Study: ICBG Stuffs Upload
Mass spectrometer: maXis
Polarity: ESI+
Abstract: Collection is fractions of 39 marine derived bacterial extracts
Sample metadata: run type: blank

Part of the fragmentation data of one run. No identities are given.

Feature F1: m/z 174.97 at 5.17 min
	51.29   28
	56.64   26
	61.84   11
	63.40   31
	72.42   22
	82.90   5
	96.11   22
	100.03   22
	103.93   32
	106.96   25
	111.56   25
	116.93   25
	117.93   34
	125.96   28
	134.49   29
	138.95   72
	140.96   22
	150.64   8
	152.96   28
	153.01   26
	154.00   24
	156.97   100
	158.97   35
	160.89   37
	160.92   10
	170.92   24
	174.97   24
	175.00   24
	175.12   24
	175.18   12

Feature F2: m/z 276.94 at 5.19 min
	51.36   35
	79.79   43
	116.94   37
	117.07   13
	117.12   45
	127.69   45
	134.94   39
	135.04   40
	135.95   25
	152.95   34
	154.04   40
	165.90   31
	177.91   37
	180.96   27
	186.88   11
	196.10   37
	198.93   83
	203.93   30
	205.15   18
	216.94   81
	217.93   42
	218.95   32
	219.31   10
	220.35   17
	234.95   100
	236.42   47
	236.95   39
	248.93   31
	254.91   38
	259.97   29

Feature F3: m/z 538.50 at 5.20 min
	96.04   40
	130.14   47
	151.96   34
	183.71   28
	197.08   32
	239.09   34
	246.45   43
	255.09   33
	274.45   31
	282.98   40
	298.23   42
	311.15   59
	313.84   48
	326.89   34
	330.47   37
	339.48   48
	344.81   34
	349.18   34
	360.84   38
	368.99   31
	376.47   43
	393.14   38
	394.85   41
	395.49   100
	399.94   37
	404.49   45
	411.85   34
	434.85   36
	439.35   43
	449.97   31
	451.47   41
	451.97   34
	481.79   41
	489.51   41
	501.83   32
	519.02   34

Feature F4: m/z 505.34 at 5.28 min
	158.82   14
	204.12   17
	208.02   13
	225.12   11
	235.20   19
	241.84   23
	248.93   19
	256.14   14
	278.85   19
	283.88   20
	300.08   14
	302.13   23
	306.88   8
	330.91   24
	341.87   24
	354.83   15
	368.29   21
	368.88   22
	369.87   17
	381.20   8
	390.23   18
	391.33   5
	398.84   6
	410.85   13
	421.21   9
	427.81   22
	428.81   13
	433.85   26
	435.79   17
	462.83   17
	481.80   21
	505.33   100
	505.41   3

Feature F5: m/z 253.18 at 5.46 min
	112.97   39
	119.07   53
	140.92   52
	140.96   38
	142.02   28
	143.43   36
	144.04   44
	148.94   36
	173.24   40
	173.62   48
	173.79   17
	174.98   41
	178.93   42
	180.91   34
	183.91   41
	189.96   58
	198.90   42
	198.92   79
	199.94   43
	200.93   45
	216.93   100
	218.94   35
	234.95   93
	236.94   37
	237.69   26
	237.78   16
	239.94   47
	253.18   44

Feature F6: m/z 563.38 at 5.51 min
	140.08   15
	151.92   12
	217.07   13
	239.12   13
	253.14   16
	257.08   11
	282.90   14
	304.87   13
	352.87   12
	356.40   9
	361.39   9
	362.13   10
	365.20   14
	366.85   10
	378.45   14
	387.85   24
	390.96   19
	393.77   15
	404.84   16
	425.91   12
	434.79   12
	435.80   14
	447.28   13
	451.26   12
	456.24   21
	470.78   13
	483.96   15
	498.81   10
	527.16   14
	537.58   16
	558.32   9
	561.33   13
	563.07   13
	563.29   13
	563.37   100
	563.44   13

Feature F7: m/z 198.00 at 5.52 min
	48.16   24
	48.98   28
	57.55   26
	73.47   33
	76.52   42
	93.07   31
	120.96   28
	122.95   70
	134.42   5
	134.94   34
	136.01   33
	138.95   68
	140.92   33
	140.94   20
	150.46   29
	156.96   49
	157.98   28
	158.97   33
	159.97   34
	161.01   18
	169.08   44
	174.97   100
	175.01   24
	175.96   51
	176.00   36
	176.98   60
	180.95   26
	190.23   31

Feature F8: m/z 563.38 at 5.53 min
	94.74   27
	127.83   22
	129.69   9
	147.14   18
	244.99   12
	247.93   14
	254.15   11
	271.14   7
	297.79   16
	305.17   24
	336.03   12
	349.14   18
	350.54   14
	361.10   15
	367.13   18
	370.87   20
	400.98   13
	402.78   22
	425.84   4
	447.88   17
	455.29   12
	456.42   17
	464.87   13
	466.85   18
	475.24   21
	542.15   21
	544.12   14
	561.11   8
	561.28   14
	563.30   19
	563.38   100
	563.46   16
	563.72   6

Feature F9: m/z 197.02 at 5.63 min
	51.73   41
	57.58   50
	74.22   31
	90.06   9
	94.35   33
	94.48   4
	120.95   31
	121.84   14
	122.94   28
	125.93   46
	127.64   13
	138.95   77
	138.99   20
	140.96   63
	148.98   24
	156.63   11
	156.96   85
	156.98   40
	157.96   33
	158.97   28
	167.95   45
	168.35   46
	170.97   14
	174.97   100
	175.98   23
	176.97   13
	178.93   25
	184.10   40
	187.32   11
	193.99   28
	194.90   38
	195.00   29
	195.12   39

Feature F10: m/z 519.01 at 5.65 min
	114.35   29
	149.02   65
	152.98   54
	155.06   61
	168.98   61
	179.00   78
	188.86   22
	226.01   54
	248.93   30
	261.26   75
	301.15   32
	304.36   84
	348.48   59
	351.17   35
	351.41   55
	360.92   42
	370.87   25
	386.98   100
	392.85   58
	395.49   74
	404.87   65
	404.99   32
	423.80   41
	431.96   58
	432.92   36
	433.93   39
	473.28   33
	488.84   68
	491.19   38
	498.50   48
	502.12   72
	519.28   71

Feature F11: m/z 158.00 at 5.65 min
	109.00   17
	115.06   29
	116.93   16
	120.95   18
	123.05   25
	125.48   36
	128.95   21
	133.98   100
	134.94   20
	134.97   5
	138.95   20
	142.98   24
	143.01   7
	144.07   21

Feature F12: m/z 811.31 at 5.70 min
	147.31   4
	171.72   4
	176.72   4
	253.55   4
	260.67   5
	271.16   5
	279.14   4
	307.68   4
	387.17   5
	425.13   100
	426.14   42
	427.04   5
	427.14   16
	650.31   4

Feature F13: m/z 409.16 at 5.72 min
	105.07   5
	105.94   5
	107.01   6
	111.02   5
	115.05   4
	121.84   7
	123.88   6
	126.00   4
	133.03   4
	143.00   4
	156.14   5
	160.93   5
	193.38   5
	197.14   4
	200.97   5
	220.59   4
	224.91   6
	249.15   5
	262.36   7
	274.88   4
	277.09   5
	278.58   4
	280.90   4
	291.52   5
	300.70   5
	319.81   5
	323.23   5
	341.57   4
	344.33   4
	350.88   5
	357.88   5
	362.44   4
	370.88   5
	403.82   4
	409.16   100
	409.55   5

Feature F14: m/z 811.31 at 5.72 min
	45.12   5
	178.25   4
	187.66   4
	286.31   4
	313.21   4
	330.05   5
	424.11   4
	425.13   100
	425.22   4
	426.14   33
	427.13   11
	428.15   5
	555.01   4
	606.73   4
	639.77   5
	680.65   4
	758.86   5

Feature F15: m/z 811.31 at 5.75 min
	46.16   26
	76.40   21
	232.03   36
	237.12   26
	252.10   19
	275.38   35
	313.09   29
	339.88   24
	376.28   28
	398.83   23
	403.15   21
	409.15   26
	410.18   26
	410.87   15
	411.18   12
	421.20   21
	425.14   100
	426.13   48
	427.13   53
	427.17   17
	428.12   25
	428.17   18
	476.86   12
	550.30   23
	564.69   15
	577.74   23
	604.74   26
	618.75   28
	649.00   18
	671.03   15
	678.08   13
	678.69   23
	698.19   34
	703.22   22
	752.68   16
	790.66   13

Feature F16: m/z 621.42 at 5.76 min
	56.95   46
	120.99   17
	148.10   22
	221.07   25
	240.91   19
	262.90   16
	273.17   11
	299.25   9
	299.28   15
	314.89   20
	367.22   10
	369.99   19
	390.82   11
	408.85   17
	409.16   15
	410.18   15
	410.85   13
	440.91   20
	452.12   18
	464.17   14
	468.95   27
	509.17   15
	515.76   18
	539.80   14
	565.75   19
	567.26   19
	572.15   14
	584.09   17
	600.74   18
	606.76   24
	619.33   12
	619.39   15
	621.11   18
	621.18   14
	621.41   100
	621.58   14

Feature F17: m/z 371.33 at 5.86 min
	60.82   35
	61.95   31
	63.79   19
	73.02   17
	96.15   19
	119.05   19
	128.06   23
	168.99   15
	177.09   41
	180.93   21
	189.70   14
	194.94   26
	203.12   26
	210.93   17
	216.95   24
	223.10   21
	238.38   22
	256.91   6
	258.75   23
	268.27   100
	269.27   22
	270.27   14
	278.89   27
	280.36   18
	289.17   25
	300.87   31
	320.22   11
	327.89   19
	336.86   16
	336.90   25
	354.88   22

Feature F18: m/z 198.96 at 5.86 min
	53.43   23
	58.20   21
	60.11   21
	64.42   17
	64.57   31
	114.09   23
	116.93   23
	120.94   20
	120.95   70
	122.81   10
	122.95   15
	122.95   24
	123.95   20
	138.95   86
	139.94   12
	140.96   15
	151.00   25
	152.95   20
	156.58   23
	156.82   8
	156.96   39
	156.99   34
	157.97   23
	158.97   63
	159.96   27
	174.97   100
	175.02   31
	175.99   14
	176.07   4
	176.98   17
	194.99   18

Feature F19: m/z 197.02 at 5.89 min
	51.33   20
	54.42   17
	83.59   17
	86.75   16
	116.98   18
	118.92   16
	119.40   18
	119.98   13
	122.94   16
	134.94   15
	136.04   27
	138.95   56
	138.96   34
	138.97   16
	139.97   26
	140.85   12
	150.95   15
	156.92   5
	156.96   20
	157.55   16
	158.97   28
	160.96   20
	169.07   17
	170.62   8
	171.07   22
	174.97   100
	175.20   8
	175.48   6

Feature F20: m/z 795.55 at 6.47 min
	261.20   27
	315.13   16
	361.23   16
	365.19   25
	404.18   13
	421.19   16
	434.25   16
	434.80   17
	437.07   20
	440.30   15
	444.86   22
	447.31   17
	448.82   21
	460.09   14
	498.81   11
	509.28   25
	536.36   11
	570.84   11
	596.73   12
	614.82   11
	616.76   12
	637.29   8
	639.69   19
	639.98   14
	640.94   7
	641.20   20
	643.76   15
	668.77   8
	687.09   16
	690.47   5
	720.15   16
	738.52   12
	792.41   20
	793.48   19
	795.53   100
	795.90   19

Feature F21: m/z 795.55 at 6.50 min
	141.02   30
	257.18   19
	260.17   18
	306.58   20
	331.13   11
	335.18   21
	415.39   19
	429.80   21
	430.25   12
	430.86   23
	485.30   26
	508.77   20
	558.71   17
	569.78   14
	577.07   27
	583.60   16
	588.79   15
	605.36   6
	610.83   12
	615.03   12
	642.71   6
	664.92   19
	688.69   9
	710.76   18
	727.46   16
	749.02   11
	789.01   9
	795.54   100
	795.63   29

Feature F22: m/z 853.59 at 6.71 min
	286.98   12
	292.93   17
	358.06   17
	379.12   20
	408.81   22
	408.98   24
	415.16   19
	434.32   20
	449.07   28
	451.75   22
	462.02   22
	481.93   18
	493.32   8
	493.37   8
	506.74   19
	523.93   26
	553.28   12
	555.71   30
	564.97   36
	574.85   23
	599.52   24
	626.23   25
	632.39   14
	653.73   29
	673.04   16
	675.98   17
	681.80   21
	697.05   12
	719.73   11
	774.69   10
	807.98   46
	808.10   26
	808.99   46
	853.57   100
	853.68   21
	853.72   15

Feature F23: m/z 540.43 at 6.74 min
	45.80   26
	69.97   35
	95.09   31
	101.02   31
	102.09   26
	102.41   31
	129.11   31
	135.00   27
	150.01   25
	158.06   24
	170.28   29
	182.06   22
	191.07   25
	221.12   23
	223.15   27
	283.26   56
	284.27   24
	297.04   23
	300.29   27
	301.69   32
	317.99   29
	320.92   37
	323.12   28
	325.98   33
	339.98   24
	340.32   100
	341.32   61
	343.88   31
	347.79   31
	357.89   31
	366.33   32
	386.48   24
	395.49   24
	448.84   26
	451.95   25
	504.80   24

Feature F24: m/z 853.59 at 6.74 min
	314.88   21
	354.96   22
	393.87   14
	409.19   18
	434.19   21
	435.71   23
	446.80   17
	498.34   8
	519.24   17
	520.73   19
	525.11   17
	552.78   19
	571.04   9
	571.26   16
	584.39   6
	586.79   17
	614.77   15
	629.27   32
	633.69   13
	682.64   6
	688.71   7
	706.70   15
	710.39   17
	732.31   18
	736.65   23
	745.81   21
	766.61   14
	784.95   26
	807.99   11
	809.02   15
	809.14   17
	810.00   29
	812.50   12
	850.53   11
	853.59   100
	853.76   4

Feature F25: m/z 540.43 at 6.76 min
	53.67   14
	57.99   21
	69.47   18
	95.01   15
	95.08   21
	101.95   13
	102.09   45
	123.11   16
	124.11   16
	154.93   14
	155.06   20
	163.16   13
	167.54   14
	173.10   18
	229.95   16
	238.96   15
	239.54   20
	283.26   75
	283.32   13
	284.26   47
	301.11   14
	311.12   18
	315.14   16
	339.48   21
	340.32   100
	341.33   42
	341.36   23
	342.31   14
	358.47   19
	366.32   15
	422.39   16
	425.23   14
	451.95   15
	461.98   15
	537.33   28
	540.36   14

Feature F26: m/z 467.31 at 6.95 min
	154.94   23
	158.96   21
	177.09   19
	184.97   22
	201.13   25
	228.83   17
	233.44   16
	291.22   24
	336.24   21
	351.25   19
	358.15   17
	372.82   15
	374.34   16
	404.15   19
	406.17   19
	419.19   21
	465.29   21
	466.99   6
	467.30   100

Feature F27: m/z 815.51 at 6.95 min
	77.11   29
	138.25   29
	232.93   25
	248.24   8
	297.95   13
	335.13   23
	375.20   26
	383.07   19
	433.35   19
	442.99   13
	473.38   15
	482.79   23
	501.21   13
	503.39   32
	552.75   17
	590.84   11
	603.25   33
	608.21   22
	618.86   12
	626.21   18
	685.41   18
	693.43   12
	728.76   13
	729.45   18
	811.72   23
	812.54   13
	813.54   22
	815.43   16
	815.51   100
	815.62   19

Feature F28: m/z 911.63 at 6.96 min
	63.14   4
	258.88   38
	342.88   39
	349.17   24
	377.19   29
	416.91   23
	424.91   26
	438.75   26
	464.81   25
	474.33   40
	475.86   27
	520.82   21
	550.82   7
	577.77   51
	629.73   32
	664.87   18
	665.44   7
	686.77   18
	687.88   15
	718.65   12
	735.72   17
	800.62   18
	843.28   25
	875.43   20
	902.13   28
	909.60   26
	909.70   21
	911.56   7
	911.63   100

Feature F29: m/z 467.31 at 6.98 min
	93.35   9
	158.96   9
	160.02   23
	193.08   20
	222.90   32
	223.12   22
	234.14   23
	263.15   20
	267.38   8
	282.25   26
	292.17   22
	294.90   15
	295.13   18
	311.28   18
	311.30   18
	326.86   17
	353.21   17
	385.28   16
	405.29   8
	406.15   12
	425.16   18
	463.35   15
	464.29   21
	465.26   14
	467.26   22
	467.30   100

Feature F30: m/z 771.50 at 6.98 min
	128.95   10
	132.99   12
	140.08   12
	158.97   11
	206.90   13
	224.92   15
	226.95   11
	227.15   9
	281.44   15
	331.20   13
	332.14   12
	367.03   14
	379.10   9
	382.82   11
	415.26   14
	419.30   15
	423.23   12
	446.82   15
	453.27   12
	458.91   8
	474.40   10
	494.81   10
	515.43   10
	515.75   12
	519.37   9
	576.41   11
	619.77   12
	655.74   8
	685.35   11
	685.43   11
	729.96   10
	764.73   10
	767.72   9
	771.49   100
	771.57   13
	771.62   12
